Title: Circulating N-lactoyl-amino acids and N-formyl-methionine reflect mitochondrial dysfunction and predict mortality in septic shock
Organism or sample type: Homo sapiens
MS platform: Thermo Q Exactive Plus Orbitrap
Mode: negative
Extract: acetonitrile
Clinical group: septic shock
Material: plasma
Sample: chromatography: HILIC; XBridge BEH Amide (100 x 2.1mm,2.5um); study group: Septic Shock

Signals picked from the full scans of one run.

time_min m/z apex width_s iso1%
5.04 305.023 2.7e5 9 -
5.04 172.098 2.4e5 14 -
5.04 115.053 1.8e5 6 -
5.04 326.146 1.6e5 8 -
5.04 293.176 1.2e5 20 -
5.04 568.321 7.3e4 5 -
5.06 85.005 6.2e5 28 -
5.06 357.161 5.5e5 7 -
5.06 217.048 5.0e5 6 -
5.06 299.136 4.0e5 7 -
5.06 296.135 3.3e5 6 -
5.06 359.177 3.1e5 5 -
5.06 219.046 2.5e5 8 -
5.06 175.072 2.4e5 5 -
5.06 160.025 2.1e5 12 -
5.06 147.040 2.1e5 6 -
5.06 264.073 2.1e5 10 -
5.06 161.052 1.7e5 8 -
5.06 203.068 1.7e5 8 -
5.06 203.104 1.5e5 5 -
5.06 213.114 1.5e5 7 -
5.06 156.067 1.3e5 22 -
5.06 132.077 1.3e5 5 -
5.06 314.092 1.2e5 6 -
5.06 176.039 9.9e4 6 -
5.08 179.135 6.6e5 6 -
5.08 199.098 4.9e5 7 -
5.08 394.136 4.2e5 10 -
5.08 217.019 4.2e5 14 -
5.08 259.013 3.7e5 7 -
5.08 185.084 3.2e5 12 -
5.08 526.118 3.1e5 6 -
5.08 275.108 3.1e5 13 -
5.08 321.080 2.9e5 16 -
5.08 225.055 2.8e5 10 -
5.08 328.107 2.2e5 9 -
5.08 775.847 2.1e5 12 -
5.08 217.136 1.9e5 9 -
5.08 135.045 1.3e5 22 -
5.08 143.021 1.1e5 9 -
5.08 243.062 1.1e5 8 -
5.08 124.040 9.0e4 7 -
5.08 325.125 8.9e4 7 -
5.08 115.003 7.1e4 27 -
5.10 122.045 5.7e5 13 -
5.10 305.119 5.6e5 6 -
5.10 113.020 5.6e5 12 -
5.10 272.098 5.1e5 13 -
5.10 89.052 4.7e5 6 -
5.10 494.740 3.9e5 6 -
5.10 101.021 2.8e5 7 -
5.10 543.281 2.8e5 7 -
5.10 307.084 2.7e5 13 -
5.10 71.033 2.6e5 13 -
5.10 259.077 2.5e5 15 -
5.10 119.030 2.5e5 6 -
5.10 161.009 2.4e5 12 -
5.10 143.024 2.4e5 14 -
5.10 101.058 2.3e5 13 -
5.10 201.113 2.2e5 8 -
5.10 185.057 2.2e5 6 -
5.10 185.159 2.2e5 12 -
5.10 161.040 2.0e5 9 -
5.10 119.078 1.9e5 6 -
5.10 143.040 1.9e5 12 -
5.10 179.082 1.8e5 8 -
5.10 153.092 1.8e5 9 -
5.10 84.009 1.5e5 17 -
5.10 161.112 1.5e5 14 -
5.10 178.072 1.5e5 15 -
5.10 110.025 1.3e5 25 -
5.10 89.034 1.3e5 9 -
5.10 143.091 1.2e5 10 -
5.10 327.102 1.0e5 19 -
5.10 318.113 8.8e4 7 -
5.10 263.012 8.4e4 8 -
5.12 129.019 5.6e5 27 -
5.12 491.729 5.2e5 7 65
5.12 142.020 4.1e5 52 -
5.12 404.708 3.8e5 7 37
5.12 237.092 3.3e5 10 -
5.12 145.062 3.2e5 14 -
5.12 121.039 3.1e5 13 -
5.12 325.135 2.8e5 5 -
5.12 133.051 2.3e5 7 -
5.12 485.167 1.6e5 6 -
5.12 128.005 1.4e5 12 -
5.12 200.986 1.4e5 5 -
5.12 179.091 1.0e5 9 -
5.14 139.051 6.8e5 6 -
5.14 446.203 6.4e5 6 -
5.14 319.115 5.8e5 6 -
5.14 196.073 4.6e5 5 -
5.14 87.045 4.4e5 13 -
5.14 261.059 3.6e5 13 -
5.14 88.041 3.4e5 6 -
5.14 104.062 2.2e5 10 -
5.14 227.079 2.2e5 12 -
5.14 175.025 1.7e5 15 -
5.14 89.030 1.6e5 10 -
5.14 118.046 1.6e5 17 -
5.14 171.028 1.3e5 13 -
5.14 344.135 1.1e5 13 -
5.14 215.104 9.0e4 8 -
5.16 567.317 6.3e5 6 -
5.16 214.928 4.4e5 16 -
5.16 163.061 3.7e5 8 -
5.16 120.057 3.6e5 10 -
5.16 77.016 3.4e5 13 -
5.16 401.076 3.3e5 12 -
5.16 134.978 3.1e5 9 -
5.16 202.120 3.0e5 5 -
5.16 117.033 2.9e5 10 -
5.16 317.130 2.9e5 6 -
5.16 452.223 2.2e5 5 -
5.16 201.038 2.2e5 12 -
5.16 552.192 2.1e5 8 -
5.16 278.118 2.0e5 12 -
5.16 559.209 1.8e5 14 -
5.16 120.045 1.8e5 12 -
5.16 548.172 1.7e5 15 -
5.16 193.036 1.6e5 10 -
5.16 182.057 1.1e5 6 -
5.16 178.044 8.2e4 10 -
5.18 112.017 7.4e5 10 -
5.18 104.035 7.3e5 12 -
5.18 324.060 6.9e5 5 -
5.18 99.046 6.6e5 13 -
5.18 107.035 6.4e5 13 -
5.18 244.094 6.0e5 13 -
5.18 76.040 5.7e5 12 -
5.18 81.035 4.5e5 12 -
5.18 102.046 4.3e5 10 -
5.18 231.082 4.2e5 13 -
5.18 412.039 3.6e5 6 -
5.18 159.078 3.4e5 7 -
5.18 135.048 3.2e5 8 -
5.18 490.160 2.9e5 5 -
5.18 271.067 2.9e5 12 -
5.18 156.027 2.7e5 9 -
5.18 496.180 2.6e5 3 -
5.18 110.045 2.2e5 12 -
5.18 207.051 2.1e5 15 -
5.18 192.061 2.1e5 5 -
5.18 86.001 2.1e5 10 -
5.18 86.052 2.0e5 13 -
5.18 183.061 1.9e5 14 -
5.18 141.019 1.9e5 9 -
5.18 169.070 1.8e5 8 -
5.18 226.057 1.6e5 9 -
5.18 153.059 1.5e5 14 -
5.18 367.144 1.4e5 8 -
5.18 107.042 1.4e5 6 -
5.18 216.923 1.4e5 16 -
5.18 341.109 1.3e5 7 -
5.18 370.156 1.3e5 10 -
5.18 494.214 1.2e5 6 -
5.18 116.026 1.2e5 9 -
5.18 218.040 1.2e5 15 -
5.18 186.077 1.2e5 19 -
5.18 76.028 1.1e5 9 -
5.18 339.141 9.8e4 7 -
5.20 183.070 6.8e5 10 -
5.20 553.189 6.7e5 14 22
5.20 364.137 4.8e5 12 -
5.20 324.072 4.5e5 5 -
5.20 282.085 4.1e5 8 -
5.20 71.012 4.1e5 7 -
5.20 71.016 3.6e5 9 -
5.20 425.142 3.4e5 5 -
5.20 321.114 3.0e5 8 -
5.20 171.066 2.9e5 10 -
5.20 407.096 2.6e5 10 -
5.20 94.039 2.5e5 12 -
5.20 88.004 2.2e5 15 -
5.20 516.024 1.7e5 6 -
5.20 371.126 1.7e5 16 -
5.20 267.079 1.6e5 17 -
5.20 205.052 1.5e5 13 -
5.20 141.031 1.4e5 8 -
5.20 159.030 1.3e5 14 -
5.20 109.041 1.3e5 21 -
5.20 215.016 1.3e5 9 -
5.20 91.059 1.3e5 7 -
5.20 113.994 1.2e5 9 -
5.20 283.103 1.1e5 8 -
5.22 178.976 6.2e5 14 -
5.22 378.151 4.2e5 10 -
5.22 127.001 4.2e5 15 -
5.22 288.140 3.4e5 5 -
5.22 111.009 3.4e5 14 -
5.22 133.014 2.8e5 19 -
5.22 143.024 2.7e5 7 -
5.22 162.041 2.2e5 13 -
5.22 91.004 2.2e5 10 -
5.22 204.052 2.1e5 15 -
5.22 195.089 1.2e5 6 -
5.22 123.008 1.2e5 13 -
5.22 108.030 1.2e5 16 -
5.22 217.134 1.1e5 9 -
